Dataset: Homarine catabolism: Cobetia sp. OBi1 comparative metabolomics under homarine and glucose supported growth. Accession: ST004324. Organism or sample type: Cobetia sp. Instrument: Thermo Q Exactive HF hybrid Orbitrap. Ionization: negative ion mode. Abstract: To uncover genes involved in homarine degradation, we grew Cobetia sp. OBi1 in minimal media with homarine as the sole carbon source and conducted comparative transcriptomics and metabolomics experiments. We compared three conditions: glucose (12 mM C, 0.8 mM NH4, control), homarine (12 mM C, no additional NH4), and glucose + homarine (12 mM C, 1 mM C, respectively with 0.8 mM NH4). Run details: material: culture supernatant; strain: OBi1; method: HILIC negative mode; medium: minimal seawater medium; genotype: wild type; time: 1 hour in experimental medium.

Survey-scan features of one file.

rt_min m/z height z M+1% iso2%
17.47 132.019 8.2e4 - - -
17.47 212.018 5.4e4 - - -
17.48 280.906 7.0e4 - - -
17.52 61.036 9.0e4 - - -
17.55 117.045 5.8e4 - - -
17.55 194.952 5.2e4 - - -
17.55 79.029 5.1e4 - - -
17.56 185.010 5.3e4 - - -
17.60 82.960 7.1e4 - - -
17.60 146.024 5.5e4 - - -
17.60 185.047 5.0e4 - - -
17.63 226.074 6.1e4 - - -
17.63 229.085 5.6e4 - - -
17.63 244.906 5.5e4 - - -
17.64 176.083 8.0e4 - - -
17.66 244.976 8.7e4 - - -
17.66 102.019 5.3e4 - - -
17.67 294.904 7.6e4 - - -
17.67 143.071 6.8e4 - - -
17.67 182.490 6.0e4 - - -
17.67 290.903 5.5e4 - - -
17.67 126.030 5.5e4 - - -
17.67 148.062 5.1e4 - - -
17.67 97.003 5.1e4 - - -
17.69 192.078 6.4e4 - - -
17.69 61.004 5.8e4 - - -
17.71 93.019 8.8e4 - - -
17.71 220.084 7.5e4 - - -
17.71 220.936 6.0e4 - - -
17.71 354.879 5.8e4 - - -
17.72 172.007 8.9e4 - - -
17.72 73.016 7.4e4 - - -
17.72 96.984 6.7e4 - - -
17.72 127.014 5.8e4 - - -
17.74 205.491 8.8e4 - - -
17.74 158.934 6.4e4 - - -
17.76 177.078 4.3e5 - - -
17.76 160.051 4.2e5 - - -
17.76 172.062 4.0e5 - - -
17.76 161.046 3.8e5 - - -
17.76 125.035 3.8e5 - - -
17.76 116.024 3.7e5 - - -
17.76 119.024 3.7e5 - - -
17.76 65.997 3.7e5 - - -
17.76 146.035 3.6e5 - - -
17.76 202.073 3.6e5 - - -
17.76 144.056 3.5e5 - - -
17.76 198.079 3.4e5 - - -
17.76 137.035 3.3e5 - - -
17.76 133.040 3.2e5 - - -
17.76 216.089 3.1e5 - - -
17.76 173.046 3.1e5 - - -
17.76 190.073 3.1e5 - - -
17.76 173.083 2.9e5 - - -
17.76 146.072 2.7e5 - - -
17.76 150.030 2.6e5 - - -
17.76 164.046 2.6e5 - - -
17.76 201.078 2.6e5 - - -
17.76 89.013 2.5e5 - - -
17.76 184.063 2.5e5 - - -
17.76 179.057 2.3e5 - - -
17.76 120.019 2.3e5 - - -
17.76 228.089 2.3e5 - - -
17.76 158.047 2.3e5 - - -
17.76 152.046 2.2e5 - - -
17.76 210.079 2.2e5 - - -
17.76 191.057 2.1e5 - - -
17.76 108.056 2.1e5 - - -
17.76 139.051 2.0e5 - - -
17.76 205.073 2.0e5 - - -
17.76 134.072 2.0e5 - - -
17.76 138.030 1.9e5 - - -
17.76 185.083 1.8e5 - - -
17.76 225.089 1.8e5 - - -
17.76 188.058 1.8e5 - - -
17.76 140.046 1.8e5 - - -
17.76 178.062 1.8e5 - - -
17.76 174.067 1.7e5 - - -
17.76 151.062 1.7e5 - - -
17.76 160.062 1.7e5 - - -
17.76 84.019 1.7e5 - - -
17.76 200.094 1.7e5 - - -
17.76 200.058 1.7e5 - - -
17.76 204.089 1.7e5 - - -
17.76 162.078 1.7e5 - - -
17.76 156.056 1.7e5 - - -
17.76 191.094 1.6e5 - - -
17.76 196.063 1.6e5 - - -
17.76 94.004 1.5e5 - - -
17.76 243.100 1.4e5 - - -
17.76 162.030 1.4e5 - - -
17.76 169.051 1.4e5 - - -
17.76 241.085 1.4e5 - - -
17.76 211.074 1.4e5 - - -
17.76 199.062 1.4e5 - - -
17.76 147.030 1.4e5 - - -
17.76 135.030 1.4e5 - - -
17.76 159.030 1.3e5 - - -
17.76 230.105 1.3e5 - - -
17.76 176.083 1.3e5 - - -
17.76 217.073 1.3e5 - - -
17.76 143.036 1.2e5 - - -
17.76 207.089 1.2e5 - - -
17.76 176.057 1.2e5 - - -
17.76 137.046 1.1e5 - - -
17.76 76.987 1.1e5 - - -
17.76 215.094 1.1e5 - - -
17.76 176.046 1.1e5 - - -
17.76 180.078 1.1e5 - - -
17.76 218.068 1.0e5 - - -
17.76 255.100 1.0e5 - - -
17.76 172.051 9.9e4 - - -
17.76 219.089 9.7e4 - - -
17.76 177.041 8.6e4 - - -
17.76 188.094 8.4e4 - - -
17.76 218.105 8.1e4 - - -
17.76 135.019 8.1e4 - - -
17.76 79.029 7.9e4 - - -
17.76 165.041 7.9e4 - - -
17.76 215.069 7.7e4 - - -
17.76 190.062 7.6e4 - - -
17.76 203.057 7.4e4 - - -
17.76 182.057 6.7e4 - - -
17.76 94.040 6.3e4 - - -
17.76 164.065 6.3e4 - - -
17.76 68.024 6.0e4 - - -
17.76 136.015 5.0e4 - - -
17.79 157.011 1.2e5 - - -
17.79 61.027 7.5e4 - - -
17.80 141.001 1.8e5 - - -
17.80 99.008 5.7e4 - - -
17.82 113.023 6.1e4 - - -
17.85 299.067 5.6e4 - - -
17.87 138.940 5.2e4 - - -
17.88 115.050 6.5e4 - - -
17.88 248.080 5.1e4 - - -
17.88 194.952 5.1e4 - - -
17.91 149.046 3.6e5 - - -
17.91 154.062 1.0e5 - - -
17.91 135.019 9.6e4 - - -
17.91 227.603 8.0e4 - - -
17.91 141.030 7.3e4 - - -
17.91 93.045 7.2e4 - - -
17.91 137.054 7.0e4 - - -
17.91 181.073 6.5e4 - - -
17.91 61.017 5.9e4 - - -
17.91 84.044 5.8e4 - - -
17.91 188.094 5.5e4 - - -
17.93 76.990 5.0e4 - - -
17.93 116.959 4.9e4 - - -
17.95 158.016 6.6e4 - - -
17.95 199.074 6.0e4 - - -
17.96 126.030 6.5e4 - - -
17.96 63.961 5.0e4 - - -
18.00 117.055 5.1e4 - - -
18.03 185.010 6.6e4 - - -
18.04 188.954 7.9e4 - - -
18.04 212.873 7.4e4 - - -
18.04 121.044 5.8e4 - - -
18.06 61.017 7.1e4 - - -
18.06 211.282 7.0e4 - - -
18.06 298.914 6.1e4 - - -
18.07 314.887 8.9e4 - - -
18.07 299.067 4.9e4 - - -
18.09 328.880 8.7e4 - - -
18.09 256.891 8.2e4 - - -
18.09 149.035 5.5e4 - - -
18.11 280.906 7.2e4 - - -
18.12 157.011 1.2e5 - - -
18.14 227.599 8.8e4 - - -
18.14 108.045 4.9e4 - - -
18.16 324.879 6.0e4 - - -
18.16 194.940 5.3e4 - - -
18.16 212.133 5.1e4 - - -
18.17 88.003 1.9e5 - - -
18.17 169.051 6.7e4 - - -
18.17 132.020 5.4e4 - - -
18.20 116.959 4.9e4 - - -
18.23 176.057 8.4e4 - - -
18.23 249.970 6.1e4 - - -
18.23 124.039 5.7e4 - - -
18.23 123.478 5.2e4 - - -
18.23 168.041 5.2e4 - - -
18.25 228.051 6.1e4 - - -
18.27 194.952 7.0e4 - - -
18.27 238.889 5.3e4 - - -
18.28 84.019 1.8e5 - - -
18.28 162.030 8.5e4 - - -
18.28 178.934 7.8e4 - - -
18.28 230.069 7.1e4 - - -
18.28 190.062 7.0e4 - - -
18.28 155.046 6.4e4 - - -
18.28 218.105 6.2e4 - - -
18.28 132.039 6.1e4 - - -
18.28 207.089 5.9e4 - - -
18.30 143.071 5.8e4 - - -
18.33 137.046 1.4e5 - - -
18.33 84.027 1.1e5 - - -
18.33 169.051 1.1e5 - - -
18.33 215.094 8.7e4 - - -
